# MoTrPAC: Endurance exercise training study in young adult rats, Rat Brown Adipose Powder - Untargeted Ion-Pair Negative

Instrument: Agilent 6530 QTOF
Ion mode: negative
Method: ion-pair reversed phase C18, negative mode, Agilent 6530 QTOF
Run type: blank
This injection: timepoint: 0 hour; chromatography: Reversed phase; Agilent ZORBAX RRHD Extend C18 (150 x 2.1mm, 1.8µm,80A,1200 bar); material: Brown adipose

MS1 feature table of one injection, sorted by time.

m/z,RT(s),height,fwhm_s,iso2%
1084.229,890,1.8e3,12,-
1169.208,890,1.5e3,14,-
1126.024,890,1.3e3,11,97
1058.026,890,1.3e3,6,-
882.616,890,1.3e3,13,-
829.295,891,3.0e3,16,-
1006.010,891,3.0e3,14,-
561.358,891,2.7e3,14,-
554.302,891,1.9e3,22,-
492.165,891,1.7e3,8,-
131.945,891,1.5e3,57,-
1048.019,891,1.4e3,16,-
557.383,892,3.4e3,5,-
637.360,892,3.0e3,11,-
1099.249,892,2.7e3,11,-
1184.226,892,2.1e3,9,-
378.157,892,2.1e3,5,-
653.376,892,1.9e3,8,-
475.328,892,1.6e3,19,-
555.305,892,1.6e3,11,-
1191.487,892,1.4e3,7,-
922.028,893,1.9e3,15,-
415.353,893,1.8e3,10,-
760.338,893,1.8e3,9,-
552.366,893,1.3e3,12,-
914.274,894,2.3e3,14,-
335.189,894,1.5e3,5,-
1183.222,895,4.0e3,11,-
412.163,895,3.6e3,12,-
367.216,895,2.2e3,6,-
297.244,895,2.1e3,11,-
1175.983,895,2.0e3,7,-
1100.250,895,1.4e3,8,-
587.373,895,1.3e3,8,-
830.300,895,1.3e3,13,-
524.278,896,3.9e3,4,-
435.211,896,3.7e3,6,-
759.338,896,3.5e3,9,-
852.586,896,3.3e3,9,-
1131.259,896,1.9e3,16,-
944.944,896,1.8e3,8,-
1015.269,896,1.7e3,8,-
629.322,897,3.9e3,6,-
667.096,897,2.6e3,10,-
1007.008,897,1.7e3,16,-
626.347,897,1.6e3,7,-
565.334,897,1.6e3,14,-
1182.022,897,1.5e3,9,-
411.243,898,2.4e3,5,-
868.564,898,1.9e3,20,-
690.298,899,3.4e3,6,-
860.253,899,3.4e3,5,-
775.274,899,3.2e3,5,-
945.232,899,2.2e3,6,-
585.257,899,2.0e3,4,-
572.315,899,1.7e3,30,-
1115.185,899,1.4e3,8,-
670.233,899,1.4e3,4,-
1030.210,900,1.9e3,6,-
543.308,901,2.1e3,6,-
558.292,901,1.4e3,4,-
844.516,902,2.7e3,5,-
561.257,902,2.6e3,6,-
457.236,902,2.5e3,5,-
731.208,902,2.2e3,4,-
660.346,902,2.1e3,17,-
646.233,902,1.7e3,4,-
830.501,902,1.4e3,8,-
1052.336,902,1.4e3,9,-
929.495,902,1.3e3,4,-
349.205,903,2.9e3,6,-
663.324,903,1.9e3,5,-
353.216,903,1.7e3,16,-
496.231,904,2.5e3,6,-
858.533,904,1.8e3,5,-
765.089,904,1.7e3,11,-
484.276,904,1.6e3,35,-
850.068,904,1.5e3,14,-
520.231,904,1.4e3,7,-
1188.976,905,3.0e3,13,-
421.205,905,1.5e3,6,-
526.459,905,1.3e3,7,-
324.179,905,1.3e3,11,-
1019.020,906,4.0e3,12,20
1028.336,906,3.2e3,8,23
433.236,906,3.2e3,8,-
695.312,906,1.4e3,5,-
307.195,907,3.5e3,6,-
367.231,907,2.7e3,14,-
631.336,907,2.3e3,5,-
566.500,907,1.6e3,6,-
1067.186,908,4.2e3,5,-
1152.162,908,2.8e3,6,-
569.317,908,1.4e3,17,-
998.743,909,1.3e3,16,-
457.400,910,1.8e3,8,-
680.112,910,1.8e3,14,-
595.135,911,1.9e3,12,-
1039.232,911,1.7e3,18,-
1103.997,912,3.3e3,15,-
